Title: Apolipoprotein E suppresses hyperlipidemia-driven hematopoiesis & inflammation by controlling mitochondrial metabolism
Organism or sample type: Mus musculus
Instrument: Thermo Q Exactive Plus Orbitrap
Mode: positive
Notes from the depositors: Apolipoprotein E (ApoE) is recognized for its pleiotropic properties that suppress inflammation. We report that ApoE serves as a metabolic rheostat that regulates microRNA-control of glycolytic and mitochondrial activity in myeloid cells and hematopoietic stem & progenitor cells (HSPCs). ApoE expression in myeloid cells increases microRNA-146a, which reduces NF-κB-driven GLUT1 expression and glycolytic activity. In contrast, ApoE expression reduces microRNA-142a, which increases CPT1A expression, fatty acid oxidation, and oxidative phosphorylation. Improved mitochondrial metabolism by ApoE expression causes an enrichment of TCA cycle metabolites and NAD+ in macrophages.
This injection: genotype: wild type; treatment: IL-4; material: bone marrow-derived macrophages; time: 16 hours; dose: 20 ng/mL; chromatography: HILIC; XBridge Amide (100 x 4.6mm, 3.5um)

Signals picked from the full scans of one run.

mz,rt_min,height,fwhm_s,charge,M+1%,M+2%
364.1418,12.65,1.4e5,22,-,-,-
189.0578,12.65,1.1e5,12,-,-,-
284.0797,12.65,1.1e5,12,-,-,-
182.0811,12.65,1.0e5,32,-,-,-
260.1605,12.65,7.6e4,17,-,-,-
381.0932,12.68,7.3e5,7,-,-,-
312.0021,12.68,6.1e5,12,-,-,-
270.0963,12.68,6.0e5,10,-,-,-
483.0451,12.68,5.2e5,7,-,-,-
754.0625,12.68,4.4e5,7,-,-,-
122.9950,12.68,2.8e5,12,-,-,-
332.0668,12.68,2.6e5,7,-,-,-
776.0438,12.68,2.5e5,8,-,-,-
123.9790,12.68,2.5e5,12,-,-,-
196.0732,12.68,2.4e5,19,-,-,-
505.0269,12.68,2.4e5,8,-,-,-
132.0727,12.68,2.3e5,8,-,-,-
248.0875,12.68,2.0e5,13,-,-,-
234.0151,12.68,1.8e5,10,-,-,-
428.1763,12.68,1.6e5,10,-,-,-
327.9762,12.68,1.6e5,10,-,-,-
405.0675,12.68,1.4e5,8,-,-,-
132.0834,12.68,1.3e5,12,-,-,-
507.0822,12.68,1.2e5,7,-,-,-
198.0529,12.68,1.2e5,13,-,-,-
298.0967,12.68,1.1e5,20,-,-,-
160.1162,12.68,9.2e4,29,-,-,-
165.0060,12.68,8.7e4,8,-,-,-
132.1333,12.68,8.6e4,12,-,-,-
177.0745,12.68,8.5e4,17,-,-,-
344.2276,12.68,8.3e4,17,-,-,-
132.0197,12.68,8.0e4,10,-,-,-
84.0567,12.68,7.9e4,37,-,-,-
280.1214,12.68,7.7e4,12,-,-,-
432.1794,12.68,7.4e4,20,-,-,-
292.0170,12.68,6.9e4,7,-,-,-
308.1158,12.68,6.7e4,17,-,-,-
132.0655,12.68,6.7e4,19,-,-,-
132.0697,12.68,6.5e4,12,-,-,-
845.1483,12.70,1.3e6,8,1,20,-
275.0516,12.70,6.8e5,12,-,-,-
195.0168,12.70,5.6e5,12,-,-,-
194.0323,12.70,4.0e5,12,-,-,-
343.1122,12.70,3.2e5,10,1,21,-
120.0655,12.70,3.1e5,22,-,-,-
234.0370,12.70,2.0e5,13,-,-,-
405.2098,12.70,1.7e5,261,-,-,-
739.6311,12.70,1.4e5,7,-,-,-
228.1955,12.70,1.4e5,12,-,-,-
70.4562,12.70,1.2e5,7,-,-,-
157.0971,12.70,1.1e5,8,-,-,-
186.0529,12.70,8.9e4,15,-,-,-
250.9957,12.70,6.7e4,8,-,-,-
70.4551,12.70,6.7e4,7,-,-,-
461.0354,12.73,6.9e5,12,-,-,-
231.9884,12.73,6.7e5,12,-,-,-
867.1300,12.73,5.4e5,10,1,25,-
211.9258,12.73,5.2e5,10,-,-,-
133.0738,12.73,4.1e5,12,-,-,-
235.0220,12.73,3.6e5,13,-,-,-
191.0664,12.73,3.6e5,12,-,-,-
645.1044,12.73,3.5e5,8,-,-,-
325.1016,12.73,3.5e5,10,-,-,-
210.6127,12.73,2.8e5,10,-,-,-
213.4878,12.73,2.6e5,10,-,-,-
132.0820,12.73,2.4e5,13,-,-,-
672.0674,12.73,2.3e5,7,-,-,-
667.0861,12.73,1.8e5,7,-,-,-
212.0803,12.73,1.6e5,13,-,-,-
167.0447,12.73,1.3e5,8,-,-,-
408.1790,12.73,1.3e5,25,-,-,-
381.1686,12.73,1.1e5,18,-,-,-
84.0574,12.73,1.1e5,18,-,-,-
216.9983,12.73,9.6e4,10,-,-,-
228.2319,12.73,9.3e4,22,-,-,-
332.0020,12.73,6.6e4,12,-,-,-
136.0481,12.76,1.0e6,17,-,-,-
467.0425,12.76,7.8e5,12,-,-,-
678.0772,12.76,3.6e5,8,-,-,-
578.1128,12.76,3.6e5,10,-,-,-
133.1052,12.76,3.0e5,187,-,-,-
212.0078,12.76,2.6e5,12,-,-,-
212.0761,12.76,2.6e5,12,-,-,-
278.1055,12.76,2.3e5,20,-,-,-
291.0164,12.76,2.2e5,15,-,-,-
154.0587,12.76,2.0e5,13,-,-,-
114.0619,12.76,1.9e5,12,-,-,-
469.0485,12.76,1.9e5,10,-,-,-
315.0794,12.76,1.8e5,5,-,-,-
332.0428,12.76,1.7e5,13,-,-,-
449.0314,12.76,1.7e5,8,-,-,-
275.0392,12.76,1.7e5,13,-,-,-
212.0173,12.76,1.6e5,10,-,-,-
212.0657,12.76,1.5e5,13,-,-,-
212.0136,12.76,1.5e5,13,-,-,-
483.0167,12.76,1.5e5,12,-,-,-
271.9808,12.76,1.5e5,15,-,-,-
311.0768,12.76,1.4e5,7,-,-,-
126.0662,12.76,1.0e5,15,-,-,-
156.0353,12.76,1.0e5,10,-,-,-
316.0659,12.76,9.7e4,17,-,-,-
162.9878,12.76,9.6e4,12,-,-,-
299.1099,12.76,7.5e4,7,-,-,-
256.0069,12.79,1.5e6,13,1,6,-
156.0767,12.79,9.8e5,12,-,-,-
253.9703,12.79,8.2e5,15,-,-,-
389.0594,12.79,4.7e5,10,-,-,-
778.0955,12.79,3.8e5,10,-,-,-
430.1611,12.79,2.5e5,10,-,-,-
296.1160,12.79,2.1e5,15,-,-,-
170.0924,12.79,1.9e5,13,-,-,-
600.0947,12.79,1.8e5,8,-,-,-
338.0098,12.79,1.6e5,18,-,-,-
489.0250,12.79,1.4e5,10,-,-,-
277.9888,12.79,1.4e5,17,-,-,-
506.2774,12.79,1.4e5,18,-,-,-
86.0713,12.79,1.0e5,32,-,-,-
334.1370,12.79,9.6e4,18,-,-,-
316.0154,12.79,9.6e4,15,-,-,-
108.0682,12.79,9.5e4,49,-,-,-
350.1108,12.79,7.9e4,7,-,-,-
259.9783,12.79,7.5e4,10,-,-,-
700.0582,12.79,7.1e4,7,-,-,-
188.0547,12.79,6.9e4,109,-,-,-
359.1242,12.81,6.2e5,12,-,-,-
422.0357,12.81,4.4e5,13,1,13,-
219.0503,12.81,3.8e5,15,-,-,-
375.0980,12.81,3.2e5,10,-,-,-
193.9980,12.81,3.1e5,17,-,-,-
395.1953,12.81,3.0e5,10,-,-,-
295.1497,12.81,2.7e5,29,-,-,-
279.6861,12.81,2.6e5,17,2,33,-
386.1238,12.81,2.4e5,13,-,-,-
402.0979,12.81,2.0e5,13,-,-,-
800.0786,12.81,1.8e5,10,-,-,-
152.0219,12.81,1.6e5,18,-,-,-
411.0414,12.81,1.4e5,7,-,-,-
114.0698,12.81,1.4e5,20,-,-,-
446.1351,12.81,1.1e5,8,-,-,-
353.9836,12.81,1.0e5,13,-,-,-
822.0590,12.81,9.1e4,8,-,-,-
330.0977,12.81,9.1e4,37,-,-,-
293.9628,12.81,9.0e4,10,-,-,-
146.1175,12.81,8.8e4,15,-,-,-
457.1611,12.81,8.4e4,7,-,-,-
200.0059,12.84,6.4e5,13,-,-,-
405.0089,12.84,4.4e5,13,-,-,-
246.1812,12.84,1.6e5,19,-,-,-
172.1191,12.84,1.3e5,29,-,-,-
605.0173,12.84,1.3e5,12,-,-,-
567.0612,12.84,9.1e4,10,-,-,-
589.0438,12.87,9.3e5,13,1,16,6
331.0447,12.87,4.9e5,10,-,-,-
611.0250,12.87,2.9e5,12,1,22,-
115.0632,12.87,2.3e5,39,-,-,-
315.0671,12.87,2.3e5,12,-,-,-
391.0657,12.87,2.0e5,10,-,-,-
215.9799,12.87,1.5e5,13,-,-,-
114.0705,12.87,1.5e5,34,-,-,-
313.9653,12.87,9.5e4,12,-,-,-
173.0783,12.87,8.3e4,64,-,-,-
372.0710,12.87,8.3e4,7,-,-,-
626.9993,12.87,7.9e4,10,-,-,-
268.9984,12.90,9.2e5,19,1,7,-
324.0588,12.90,6.4e5,13,1,8,-
291.0821,12.90,3.2e5,8,-,-,-
157.1699,12.90,1.9e5,47,-,-,-
346.0405,12.90,1.9e5,14,-,-,-
353.0264,12.90,1.4e5,8,-,-,-
218.9431,12.90,1.4e5,104,-,-,-
164.9300,12.90,1.3e5,15,-,-,-
313.0640,12.90,1.3e5,8,-,-,-
221.9879,12.90,1.0e5,10,-,-,-
633.0066,12.90,9.7e4,10,-,-,-
183.9745,12.90,8.6e4,15,-,-,-
104.9959,12.90,7.9e4,10,-,-,-
105.0460,12.90,7.5e4,10,-,-,-
202.9693,12.93,1.0e6,49,1,6,7
222.0049,12.93,8.6e5,127,-,-,-
128.9535,12.93,4.5e5,17,-,-,-
80.9479,12.93,3.8e5,24,-,-,-
262.9819,12.93,3.6e5,17,-,-,-
142.9481,12.93,3.0e5,17,-,-,-
284.9723,12.93,2.8e5,41,-,-,-
247.0039,12.93,2.7e5,20,-,-,-
144.9275,12.93,2.1e5,17,-,-,-
344.9841,12.93,1.4e5,17,-,-,-
62.9820,12.93,1.3e5,19,-,-,-
351.0013,12.93,1.1e5,15,-,-,-
82.9449,12.93,1.1e5,24,-,-,-
121.9744,12.93,1.1e5,24,-,-,-
180.9038,12.93,7.4e4,12,-,-,-
226.9877,12.93,7.0e4,19,-,-,-
206.9874,12.93,6.9e4,8,-,-,-
251.0322,12.93,6.9e4,46,-,-,-
366.0961,12.95,1.4e5,8,-,-,-
158.9220,12.95,1.0e5,47,-,-,-
106.9716,12.95,1.0e5,19,-,-,-
162.9509,12.95,6.8e4,14,-,-,-
105.9956,12.98,1.9e5,52,-,-,-
